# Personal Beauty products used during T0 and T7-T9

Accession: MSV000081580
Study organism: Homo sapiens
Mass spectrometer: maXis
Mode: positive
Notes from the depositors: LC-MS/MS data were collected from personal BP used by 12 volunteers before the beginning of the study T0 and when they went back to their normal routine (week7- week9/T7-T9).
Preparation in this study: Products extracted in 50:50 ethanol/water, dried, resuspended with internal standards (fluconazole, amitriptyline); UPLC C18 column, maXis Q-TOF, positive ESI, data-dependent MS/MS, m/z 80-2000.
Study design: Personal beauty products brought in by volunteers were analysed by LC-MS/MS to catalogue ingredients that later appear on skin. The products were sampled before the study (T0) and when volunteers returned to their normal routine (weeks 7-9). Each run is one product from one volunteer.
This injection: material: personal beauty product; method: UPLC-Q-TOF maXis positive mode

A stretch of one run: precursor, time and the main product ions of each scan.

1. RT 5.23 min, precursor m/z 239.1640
- s (above 40% of base peak): 91.054, 116.069, 137.138, 147.116, 163.109, 165.126, 168.041, 176.957, 181.122, 192.184, 203.178, 204.182, 209.115, 221.190

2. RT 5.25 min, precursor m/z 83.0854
- s (above 40% of base peak): 83.085
- w (below 10%): 83.047

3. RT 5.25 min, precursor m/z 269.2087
- s (above 40% of base peak): 269.211
- m (10-40%): 131.054, 204.956
- w (below 10%): 133.099, 149.108, 151.114, 155.113, 183.105, 189.049, 198.928, 205.043, 215.001, 224.943, 227.035

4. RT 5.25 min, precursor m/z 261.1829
- s (above 40% of base peak): 261.184
- m (10-40%): 135.116, 157.082, 167.032, 171.033, 176.962, 185.055, 198.146, 207.062, 217.078, 219.134, 227.098, 237.144, 245.071

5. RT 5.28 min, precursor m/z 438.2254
- s (above 40% of base peak): 438.226
- m (10-40%): 103.057, 153.052, 308.161, 317.185
- w (below 10%): 154.060, 193.086, 225.169, 229.112, 231.066, 263.105, 298.095, 310.341, 380.178

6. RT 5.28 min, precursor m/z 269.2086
- s (above 40% of base peak): 269.210
- m (10-40%): 123.115, 135.118, 157.077, 170.093, 177.125, 220.088, 220.138, 227.157, 229.221, 242.107, 251.145, 251.918, 259.090

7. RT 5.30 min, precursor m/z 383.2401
- s (above 40% of base peak): 157.084
- m (10-40%): 227.164, 249.145, 271.119, 280.128
- w (below 10%): 149.130, 158.086, 193.080, 209.149, 220.085, 250.146, 265.103, 269.144, 281.127

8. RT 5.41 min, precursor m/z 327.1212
- s (above 40% of base peak): 327.121
- m (10-40%): 103.053, 149.132, 153.129, 154.127, 175.074, 213.084, 222.082, 284.155, 325.182
- w (below 10%): 101.069, 156.045, 291.127, 297.155

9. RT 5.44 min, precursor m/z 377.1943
- s (above 40% of base peak): 377.193
- m (10-40%): 157.083
- w (below 10%): 75.050, 95.084, 133.104, 158.087, 185.039, 215.056, 218.084, 260.115, 263.131, 266.090, 272.133, 365.177

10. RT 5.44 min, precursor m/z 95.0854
- s (above 40% of base peak): 95.085
- m (10-40%): 93.071

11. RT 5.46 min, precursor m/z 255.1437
- s (above 40% of base peak): 253.141, 255.145
- m (10-40%): 209.149, 212.098, 215.096, 227.132
- w (below 10%): 150.057, 158.116, 198.099, 209.110, 213.144, 237.223, 243.072, 246.214

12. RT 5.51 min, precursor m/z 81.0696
- s (above 40% of base peak): 81.070
- m (10-40%): 79.051

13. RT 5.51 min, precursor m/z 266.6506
- s (above 40% of base peak): 255.143
- m (10-40%): 209.151, 218.124, 227.130, 227.164, 246.135
- w (below 10%): 135.116, 151.070, 153.128, 183.085, 228.134, 249.144, 256.144, 264.150

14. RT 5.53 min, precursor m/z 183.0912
- s (above 40% of base peak): 127.977, 149.129, 160.073, 172.084
- m (10-40%): 93.071, 97.967, 126.026, 133.067, 137.131, 150.052, 151.070, 153.067, 153.126, 177.126

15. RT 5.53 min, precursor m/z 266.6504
- s (above 40% of base peak): 255.144
- m (10-40%): 209.152, 227.130
- w (below 10%): 135.119, 153.129, 177.125, 181.106, 190.108, 218.120, 227.165, 246.137, 249.186, 256.144, 264.147

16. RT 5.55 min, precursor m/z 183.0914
- s (above 40% of base peak): 151.113, 160.075, 169.078, 172.082
- m (10-40%): 117.046, 119.085, 127.979, 137.131, 142.071, 144.063, 145.992, 153.067, 172.046, 181.093

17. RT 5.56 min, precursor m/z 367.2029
- s (above 40% of base peak): 254.123
- m (10-40%): 135.116, 149.131, 159.119, 163.157, 242.151, 252.177, 257.084, 262.129, 263.140, 283.093, 299.093, 327.132, 331.118

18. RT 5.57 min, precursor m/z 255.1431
- s (above 40% of base peak): 255.142
- m (10-40%): 203.180, 218.126, 227.136, 253.147
- w (below 10%): 95.085, 97.102, 121.105, 123.116, 135.126, 182.122, 206.088, 226.100, 246.136

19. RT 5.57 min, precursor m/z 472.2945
- s (above 40% of base peak): 249.147, 255.143, 359.216
- m (10-40%): 359.718
- w (below 10%): 181.104, 209.118, 218.123, 223.103, 227.129, 246.137, 250.148, 256.145, 264.147, 360.220

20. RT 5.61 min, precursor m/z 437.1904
- s (above 40% of base peak): 213.122, 324.112
- m (10-40%): 113.058, 133.064, 166.090, 175.072, 198.174, 207.054, 215.074, 222.084, 297.100, 319.144, 333.066, 354.112

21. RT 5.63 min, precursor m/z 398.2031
- s (above 40% of base peak): 173.080, 227.050, 247.129, 283.132, 285.125, 294.116, 318.115, 342.095
- m (10-40%): 171.075, 171.137, 181.018, 197.115, 254.123, 286.139

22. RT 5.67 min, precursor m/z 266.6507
- s (above 40% of base peak): 255.144
- m (10-40%): 153.126, 209.154, 227.130, 227.165, 264.146
- w (below 10%): 135.115, 147.006, 149.132, 160.074, 177.127, 218.124, 246.133, 256.148

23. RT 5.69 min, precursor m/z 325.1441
- s (above 40% of base peak): 135.044, 135.115, 193.084, 225.011, 240.080, 243.100, 249.158, 255.144, 265.296, 268.074, 283.095, 284.107, 323.191, 325.144

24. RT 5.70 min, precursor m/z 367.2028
- s (above 40% of base peak): 254.124
- m (10-40%): 179.169, 208.992, 210.103, 247.117, 254.160, 255.141, 257.083, 263.108, 264.125, 275.134, 276.136, 287.125, 327.093

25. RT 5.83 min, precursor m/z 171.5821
- s (above 40% of base peak): 95.084, 111.045, 133.106, 151.076, 151.108, 154.077, 160.073
- m (10-40%): 129.054, 131.081, 135.116, 145.060, 145.988, 148.973, 149.067

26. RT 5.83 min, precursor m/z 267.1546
- s (above 40% of base peak): 255.143
- m (10-40%): 153.127, 209.154, 218.122, 227.130, 227.166, 256.148, 267.156
- w (below 10%): 135.081, 149.132, 177.123, 190.113, 228.126, 264.148

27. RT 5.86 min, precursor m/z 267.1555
- s (above 40% of base peak): 255.143
- m (10-40%): 218.122, 227.130, 227.164, 246.140
- w (below 10%): 135.117, 149.130, 151.112, 200.045, 209.151, 233.088, 249.146, 259.929, 264.151

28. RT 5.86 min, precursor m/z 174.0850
- s (above 40% of base peak): 93.067, 105.042, 117.072, 123.051, 125.043, 131.087, 144.056, 145.063, 151.015, 151.115, 160.081, 160.114
- m (10-40%): 162.070, 172.085

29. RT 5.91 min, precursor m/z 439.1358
- s (above 40% of base peak): 95.011, 201.053
- m (10-40%): 202.054, 215.064, 247.056, 249.148, 261.168, 307.191, 335.159, 386.237, 391.204, 392.213, 437.198, 437.255

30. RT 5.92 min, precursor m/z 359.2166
- s (above 40% of base peak): 255.143
- m (10-40%): 227.128
- w (below 10%): 190.116, 218.125, 246.137, 256.148, 257.139, 264.150, 269.100, 271.124, 282.284, 301.082, 337.111, 359.220

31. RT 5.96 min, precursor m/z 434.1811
- s (above 40% of base peak): 135.044
- m (10-40%): 136.045, 175.076, 191.070, 207.065
- w (below 10%): 151.039, 163.078, 179.067, 190.065, 192.077, 242.098, 259.104, 391.210, 434.180

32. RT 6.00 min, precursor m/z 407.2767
- s (above 40% of base peak): 255.137, 265.108, 283.123, 291.170, 371.149, 407.282
- m (10-40%): 165.067, 172.017, 181.053, 209.107, 289.092, 293.167, 347.165, 390.209

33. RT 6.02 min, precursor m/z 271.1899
- s (above 40% of base peak): 149.132, 159.115, 181.160, 201.052, 229.163, 245.193, 271.193
- m (10-40%): 125.028, 175.112, 201.071, 227.020, 229.217, 255.211, 262.148

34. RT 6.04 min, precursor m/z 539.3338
- s (above 40% of base peak): 249.145, 313.177
- m (10-40%): 314.181
- w (below 10%): 239.138, 248.114, 250.150, 251.160, 257.149, 266.164, 303.059, 315.184, 329.123, 331.186, 512.201

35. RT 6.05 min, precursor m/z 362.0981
- s (above 40% of base peak): 91.054
- m (10-40%): 121.032, 151.098, 176.985, 180.088, 213.007, 218.121, 227.130, 231.016, 240.116, 241.056, 255.139, 256.149, 257.141

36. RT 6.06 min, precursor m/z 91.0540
- s (above 40% of base peak): 91.054
- m (10-40%): 79.019

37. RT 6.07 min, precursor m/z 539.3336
- s (above 40% of base peak): 249.146, 313.179
- m (10-40%): 239.143, 251.166, 267.160, 298.152, 314.181, 329.126, 331.134, 331.184, 512.200
- w (below 10%): 250.149, 273.180, 311.106

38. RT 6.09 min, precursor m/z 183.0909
- s (above 40% of base peak): 93.069, 121.101, 140.052, 145.992, 147.037, 149.135, 156.167, 160.072, 175.990, 177.129, 183.089
- m (10-40%): 125.032, 151.067, 156.137

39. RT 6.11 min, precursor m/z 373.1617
- s (above 40% of base peak): 135.043, 153.053, 373.164
- m (10-40%): 153.079, 171.069, 220.171, 241.078, 269.166, 275.152
- w (below 10%): 152.026, 176.085, 218.049, 257.194, 281.153

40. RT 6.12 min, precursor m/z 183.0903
- s (above 40% of base peak): 93.071, 100.020, 135.120, 151.069, 153.132, 183.089
- m (10-40%): 98.020, 107.026, 142.069, 153.062, 159.057, 159.972, 172.083, 181.087

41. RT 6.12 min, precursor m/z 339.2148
- s (above 40% of base peak): 297.180, 339.214
- m (10-40%): 80.950, 114.092, 186.003, 194.977, 228.126, 284.117, 297.247, 298.189, 315.190, 319.105, 323.115, 337.103

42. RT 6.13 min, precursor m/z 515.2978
- s (above 40% of base peak): 289.141
- m (10-40%): 249.147, 257.191, 290.144
- w (below 10%): 135.039, 217.081, 239.113, 249.048, 250.150, 287.152, 291.152, 307.153, 509.267, 512.552

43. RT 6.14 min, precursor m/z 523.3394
- s (above 40% of base peak): 249.147, 257.191
- m (10-40%): 250.151, 297.181, 298.182, 299.109, 477.248
- w (below 10%): 239.176, 255.147, 267.155, 295.154, 301.149, 315.094, 459.292

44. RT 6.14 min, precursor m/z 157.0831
- s (above 40% of base peak): 157.084
- m (10-40%): 83.087, 96.089, 97.998, 139.967, 146.072
- w (below 10%): 115.960

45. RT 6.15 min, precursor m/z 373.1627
- s (above 40% of base peak): 135.044, 153.052, 373.164
- m (10-40%): 136.050, 175.076
- w (below 10%): 177.099, 227.107, 227.131, 243.102, 267.155, 270.130, 289.147, 326.079, 343.148

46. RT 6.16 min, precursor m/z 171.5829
- s (above 40% of base peak): 131.086, 148.980, 151.067, 160.076, 169.083
- m (10-40%): 82.076, 133.099, 149.130, 151.111, 159.057
- w (below 10%): 151.916

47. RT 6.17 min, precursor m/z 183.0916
- s (above 40% of base peak): 120.079, 135.118, 153.128, 160.075, 169.082, 172.085, 181.084
- m (10-40%): 111.078, 113.969, 142.963, 152.031, 154.067, 177.126, 183.094

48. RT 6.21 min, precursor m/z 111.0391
- s (above 40% of base peak): 78.001, 79.018, 87.001, 96.011, 99.010
- m (10-40%): 98.995

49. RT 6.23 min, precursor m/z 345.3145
- s (above 40% of base peak): 345.312
- m (10-40%): 106.033, 107.084, 134.110, 136.120, 137.131, 151.096, 163.144, 201.200, 231.214, 247.151, 255.150, 319.994, 328.313

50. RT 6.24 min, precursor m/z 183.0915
- s (above 40% of base peak): 93.071, 97.973, 127.975, 141.009, 141.956, 144.018, 151.074, 151.110, 159.054, 163.078, 169.082, 172.085, 177.129, 183.089

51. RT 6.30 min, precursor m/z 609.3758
- s (above 40% of base peak): 337.199
- m (10-40%): 137.057, 187.075, 299.111, 338.201, 363.161
- w (below 10%): 105.093, 189.090, 297.111, 337.107, 339.201, 347.118, 487.211, 606.883

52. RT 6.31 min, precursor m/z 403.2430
- s (above 40% of base peak): 91.060, 105.069, 121.107, 157.087, 175.076, 186.095, 259.112, 290.159, 291.161, 295.202, 299.174, 312.675, 385.230, 401.207

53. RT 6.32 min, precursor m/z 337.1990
- s (above 40% of base peak): 295.166, 337.199
- m (10-40%): 313.177
- w (below 10%): 103.051, 105.069, 144.042, 209.193, 213.084, 277.095, 295.206, 296.167, 317.098, 321.114, 335.206

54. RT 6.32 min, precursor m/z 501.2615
- s (above 40% of base peak): 105.070, 249.146, 275.105
- m (10-40%): 276.110
- w (below 10%): 205.015, 218.129, 250.150, 255.172, 259.116, 273.186, 277.210, 373.194, 431.175, 467.300

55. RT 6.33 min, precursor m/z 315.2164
- s (above 40% of base peak): 275.104, 315.220
- m (10-40%): 105.070, 106.073, 147.033, 149.061, 149.094, 150.061, 155.147, 235.857, 271.190, 284.131, 295.168, 296.171

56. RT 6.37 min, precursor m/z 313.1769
- s (above 40% of base peak): 271.189, 295.166, 313.180
- m (10-40%): 87.081, 182.089, 272.195, 273.186, 291.161, 292.168, 296.170, 300.176, 301.785, 302.139, 311.181

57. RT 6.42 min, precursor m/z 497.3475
- s (above 40% of base peak): 209.154, 227.164, 271.189
- m (10-40%): 135.114, 151.108, 153.129, 210.159, 249.147, 269.189, 272.194, 273.191, 277.158, 381.231, 382.231

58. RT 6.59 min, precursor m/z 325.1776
- s (above 40% of base peak): 153.902, 180.091, 206.097, 216.874, 223.108, 281.082, 297.169, 297.728, 304.181, 305.190, 306.156, 307.140, 315.204, 323.168

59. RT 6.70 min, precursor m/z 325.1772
- s (above 40% of base peak): 325.177
- m (10-40%): 304.182, 304.684
- w (below 10%): 156.137, 163.073, 213.110, 222.122, 230.200, 267.064, 267.142, 284.167, 305.187, 305.315, 306.163

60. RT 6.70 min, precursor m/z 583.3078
- s (above 40% of base peak): 299.111
- m (10-40%): 300.113, 307.191
- w (below 10%): 155.110, 225.185, 228.905, 253.180, 271.190, 285.210, 301.112, 308.197, 359.033, 424.655, 441.785
